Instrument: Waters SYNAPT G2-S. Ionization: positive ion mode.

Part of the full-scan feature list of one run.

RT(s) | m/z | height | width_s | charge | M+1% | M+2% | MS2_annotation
191 | 235.058 | 5.6e3 | 28 | - | - | - |
191 | 179.070 | 4.1e3 | 15 | - | - | - |
191 | 288.084 | 3.7e3 | 28 | - | - | - |
191 | 449.177 | 3.0e3 | 36 | - | - | - |
191 | 393.115 | 2.2e3 | 16 | - | - | - |
191 | 321.149 | 1.6e3 | 25 | - | - | - |
194 | 463.156 | 6.6e3 | 33 | - | - | - |
194 | 387.162 | 6.1e3 | 23 | - | - | - |
194 | 239.088 | 3.2e3 | 20 | - | - | - |
194 | 247.132 | 2.8e3 | 16 | - | - | - |
194 | 346.222 | 2.3e3 | 25 | 1 | 20 | - |
194 | 260.089 | 2.2e3 | 23 | - | - | - |
194 | 311.147 | 2.1e3 | 20 | - | - | - |
198 | 345.152 | 1.3e4 | 33 | - | - | - |
198 | 330.227 | 1.0e4 | 15 | - | - | - |
198 | 273.167 | 3.3e3 | 15 | - | - | - |
198 | 229.141 | 2.9e3 | 23 | - | - | - |
198 | 164.040 | 2.7e3 | 20 | - | - | - |
198 | 284.185 | 2.4e3 | 15 | - | - | - |
198 | 188.071 | 1.4e3 | 12 | - | - | - |
203 | 239.139 | 9.1e3 | 20 | - | - | - |
203 | 385.145 | 7.2e3 | 16 | 1 | 19 | - |
203 | 209.116 | 1.6e3 | 64 | - | - | - |
206 | 181.086 | 7.2e3 | 20 | - | - | - |
206 | 135.044 | 6.2e3 | 21 | - | - | - |
206 | 135.081 | 4.4e3 | 16 | - | - | - |
206 | 203.070 | 2.5e3 | 16 | - | - | - |
206 | 287.146 | 2.0e3 | 28 | - | - | - |
211 | 225.110 | 2.8e3 | 16 | - | - | - |
211 | 411.199 | 2.6e3 | 16 | - | - | - |
211 | 462.233 | 2.6e3 | 21 | - | - | - |
211 | 209.080 | 1.6e3 | 16 | - | - | - |
211 | 330.137 | 1.4e3 | 21 | - | - | - |
214 | 170.060 | 1.9e4 | 16 | - | - | - |
214 | 337.089 | 3.9e3 | 28 | - | - | - |
219 | 349.089 | 1.9e4 | 23 | - | - | - |
219 | 151.076 | 4.1e3 | 15 | - | - | - |
219 | 407.167 | 3.8e3 | 33 | - | - | - |
219 | 199.022 | 3.4e3 | 15 | - | - | - |
219 | 191.143 | 1.6e3 | 28 | - | - | - |
222 | 483.145 | 2.2e4 | 16 | 1 | 17 | - |
222 | 267.121 | 1.1e4 | 16 | - | - | - |
222 | 207.100 | 4.3e3 | 12 | - | - | - |
222 | 302.196 | 3.9e3 | 20 | - | - | - |
222 | 307.115 | 3.3e3 | 36 | - | - | - |
222 | 249.112 | 3.2e3 | 20 | - | - | - |
222 | 497.123 | 2.5e3 | 20 | - | - | - |
222 | 231.101 | 1.8e3 | 12 | - | - | - |
222 | 189.091 | 1.4e3 | 33 | - | - | - |
226 | 383.131 | 3.4e4 | 15 | - | - | - |
226 | 481.130 | 4.6e3 | 15 | - | - | - |
226 | 167.106 | 1.5e3 | 15 | - | - | - |
226 | 326.196 | 1.4e3 | 40 | - | - | - |
231 | 131.049 | 2.5e4 | 12 | - | - | - | C9H7O+
231 | 103.055 | 1.6e4 | 12 | - | - | - |
231 | 233.117 | 4.9e3 | 16 | - | - | - |
231 | 425.143 | 3.3e3 | 20 | - | - | - |
231 | 137.060 | 2.2e3 | 20 | - | - | - |
231 | 265.105 | 1.7e3 | 40 | - | - | - |
231 | 407.131 | 1.6e3 | 28 | - | - | - |
231 | 251.127 | 1.5e3 | 31 | - | - | - |
234 | 185.115 | 1.3e4 | 13 | - | - | - |
247 | 227.059 | 7.2e3 | 23 | - | - | - |
247 | 161.060 | 3.9e3 | 20 | - | - | - |
247 | 257.136 | 1.5e3 | 15 | - | - | - |
250 | 239.139 | 4.8e3 | 16 | - | - | - |
250 | 837.422 | 2.1e3 | 16 | - | - | - |
254 | 274.201 | 6.5e3 | 20 | - | - | - |
254 | 397.146 | 1.4e3 | 16 | - | - | - |
258 | 271.165 | 7.6e4 | 13 | - | - | - |
258 | 130.065 | 6.2e4 | 16 | - | - | - | C9H8N+
258 | 130.050 | 1.5e4 | 13 | - | - | - |
258 | 257.190 | 1.1e4 | 12 | - | - | - |
258 | 129.066 | 9.5e3 | 13 | - | - | - |
258 | 285.185 | 9.2e3 | 20 | - | - | - |
258 | 328.212 | 7.2e3 | 13 | - | - | - |
258 | 355.171 | 4.3e3 | 28 | - | - | - |
258 | 253.155 | 2.8e3 | 21 | - | - | - |
262 | 369.151 | 8.9e5 | 13 | 1 | 14 | 2 |
262 | 293.146 | 2.3e5 | 16 | 1 | 12 | 1 |
262 | 311.149 | 9.1e4 | 25 | 1 | 16 | - |
262 | 385.123 | 3.0e4 | 20 | 1 | 16 | - |
262 | 135.117 | 2.5e4 | 13 | - | - | - |
262 | 265.143 | 2.2e4 | 21 | - | - | - |
262 | 193.062 | 2.1e4 | 23 | 2 | 17 | - |
262 | 107.086 | 1.5e4 | 16 | - | - | - |
262 | 184.057 | 1.4e4 | 20 | - | - | - |
262 | 153.128 | 1.3e4 | 28 | - | - | - |
262 | 391.133 | 1.2e4 | 16 | 1 | 21 | - |
262 | 193.120 | 1.2e4 | 16 | - | - | - |
262 | 247.133 | 1.1e4 | 21 | - | - | - |
262 | 283.154 | 9.6e3 | 20 | - | - | - |
262 | 275.127 | 9.2e3 | 20 | - | - | - |
262 | 400.081 | 9.0e3 | 31 | - | - | - |
262 | 147.077 | 8.4e3 | 13 | - | - | - |
262 | 431.121 | 6.8e3 | 23 | - | - | - |
262 | 125.096 | 6.6e3 | 28 | - | - | - |
262 | 172.976 | 4.2e3 | 16 | - | - | - |
262 | 231.137 | 4.1e3 | 21 | - | - | - |
262 | 229.122 | 3.6e3 | 25 | - | - | - |
262 | 202.067 | 3.4e3 | 20 | - | - | - |
262 | 445.147 | 3.4e3 | 20 | - | - | - |
262 | 249.148 | 3.0e3 | 28 | - | - | - |
262 | 118.065 | 3.0e3 | 16 | - | - | - |
262 | 219.138 | 2.8e3 | 28 | - | - | - |
262 | 310.086 | 2.8e3 | 23 | - | - | - |
262 | 105.070 | 2.5e3 | 16 | - | - | - |
262 | 123.081 | 2.3e3 | 28 | - | - | - |
262 | 263.067 | 2.2e3 | 31 | - | - | - |
262 | 403.090 | 2.2e3 | 31 | - | - | - |
262 | 201.127 | 1.9e3 | 23 | - | - | - |
262 | 163.112 | 1.9e3 | 16 | - | - | - |
262 | 159.117 | 1.9e3 | 13 | - | - | - |
262 | 199.022 | 1.6e3 | 21 | - | - | - |
262 | 145.101 | 1.6e3 | 16 | - | - | - |
262 | 165.128 | 1.6e3 | 12 | - | - | - |
262 | 143.086 | 1.5e3 | 21 | - | - | - |
262 | 119.086 | 1.5e3 | 16 | - | - | - |
262 | 205.122 | 1.5e3 | 21 | - | - | - |
262 | 147.117 | 1.5e3 | 16 | - | - | - |
262 | 177.128 | 1.5e3 | 23 | - | - | - |
267 | 429.172 | 8.4e3 | 21 | 1 | 16 | - |
267 | 203.070 | 2.4e3 | 12 | - | - | - |
278 | 369.151 | 1.5e5 | 12 | 1 | 15 | - |
278 | 391.133 | 8.3e3 | 12 | - | - | - |
278 | 385.120 | 7.6e3 | 12 | - | - | - |
278 | 184.057 | 5.2e3 | 12 | - | - | - |
278 | 135.117 | 3.6e3 | 12 | - | - | - |
278 | 193.121 | 3.4e3 | 12 | - | - | - |
278 | 107.086 | 3.4e3 | 12 | - | - | - |
278 | 285.184 | 2.3e3 | 12 | - | - | - |
278 | 333.131 | 1.8e3 | 20 | - | - | - |
282 | 328.212 | 3.7e3 | 12 | - | - | - |
282 | 229.141 | 2.1e3 | 15 | - | - | - |
286 | 411.162 | 1.6e3 | 24 | - | - | - |
294 | 369.151 | 1.3e4 | 16 | - | - | - |
294 | 193.121 | 1.5e3 | 20 | - | - | - |
298 | 267.120 | 1.6e4 | 16 | - | - | - |
298 | 303.086 | 6.5e3 | 24 | 1 | 20 | - |
298 | 501.098 | 1.8e3 | 20 | - | - | - |
298 | 203.106 | 1.7e3 | 13 | - | - | - |
298 | 151.076 | 1.5e3 | 16 | - | - | - |
303 | 113.964 | 3.2e3 | 266 | - | - | - |
303 | 209.116 | 2.5e3 | 15 | - | - | - |
303 | 190.933 | 2.1e3 | 103 | - | - | - |
306 | 195.065 | 2.6e3 | 20 | - | - | - |
309 | 233.079 | 2.5e3 | 12 | - | - | - |
309 | 383.132 | 1.4e3 | 23 | - | - | - |
314 | 286.201 | 7.2e5 | 13 | - | - | - |
314 | 227.128 | 2.2e4 | 13 | - | - | - |
314 | 249.110 | 2.4e3 | 28 | - | - | - |
314 | 125.986 | 1.8e3 | 309 | - | - | - |
318 | 268.910 | 1.4e3 | 108 | - | - | - |
322 | 299.127 | 2.2e3 | 24 | - | - | - |
326 | 463.156 | 4.0e4 | 13 | 1 | 20 | - |
326 | 151.076 | 1.6e4 | 13 | - | - | - |
326 | 247.133 | 6.1e3 | 13 | - | - | - |
326 | 137.988 | 3.3e3 | 216 | - | - | - |
326 | 180.102 | 1.7e3 | 16 | - | - | - |
330 | 195.912 | 3.3e3 | 103 | - | - | - |
337 | 371.167 | 6.2e3 | 24 | - | - | - |
342 | 286.201 | 2.2e4 | 16 | 1 | 19 | - |
342 | 130.050 | 2.4e3 | 28 | - | - | - |
342 | 451.155 | 2.2e3 | 28 | - | - | - |
345 | 328.212 | 9.7e3 | 28 | - | - | - |
345 | 267.121 | 1.6e3 | 20 | - | - | - |
350 | 454.206 | 9.2e3 | 32 | - | - | - |
350 | 369.151 | 4.5e3 | 25 | - | - | - |
354 | 377.206 | 9.2e4 | 17 | 1 | 21 | 3 | Enalapril, C20H28N2O5 [M+H]+
354 | 519.218 | 7.0e4 | 23 | - | - | - |
354 | 303.195 | 2.8e4 | 20 | - | - | - |
354 | 565.260 | 1.2e4 | 20 | - | - | - |
354 | 234.149 | 5.3e3 | 17 | - | - | - |
354 | 332.231 | 3.5e3 | 20 | - | - | - |
354 | 431.180 | 3.4e3 | 20 | - | - | - |
354 | 298.201 | 3.3e3 | 20 | - | - | - |
354 | 349.237 | 3.3e3 | 20 | - | - | - |
354 | 497.235 | 2.5e3 | 32 | - | - | - |
354 | 159.117 | 2.1e3 | 17 | - | - | - |
354 | 143.086 | 1.7e3 | 23 | - | - | - |
354 | 117.070 | 1.7e3 | 17 | - | - | - |
354 | 399.189 | 1.7e3 | 17 | - | - | - |
354 | 306.098 | 1.6e3 | 33 | - | - | - |
354 | 128.062 | 1.5e3 | 40 | - | - | - |
358 | 330.227 | 8.2e4 | 15 | - | - | - |
358 | 463.156 | 2.4e4 | 15 | 1 | 24 | - |
358 | 481.216 | 2.3e4 | 15 | 1 | 28 | - |
358 | 151.076 | 1.2e4 | 15 | - | - | - |
358 | 527.187 | 1.0e4 | 17 | - | - | - |
358 | 288.216 | 1.0e4 | 20 | - | - | - |
358 | 278.175 | 8.9e3 | 15 | - | - | - |
358 | 247.133 | 7.3e3 | 15 | - | - | - |
358 | 203.107 | 3.7e3 | 20 | - | - | - |
358 | 305.185 | 3.2e3 | 15 | - | - | - |
358 | 203.070 | 3.1e3 | 23 | - | - | - |
358 | 293.137 | 2.1e3 | 28 | - | - | - |
358 | 201.128 | 1.8e3 | 20 | - | - | - |
358 | 245.117 | 1.6e3 | 28 | - | - | - |
362 | 455.224 | 5.5e3 | 20 | - | - | - |
362 | 411.199 | 5.2e3 | 20 | - | - | - |
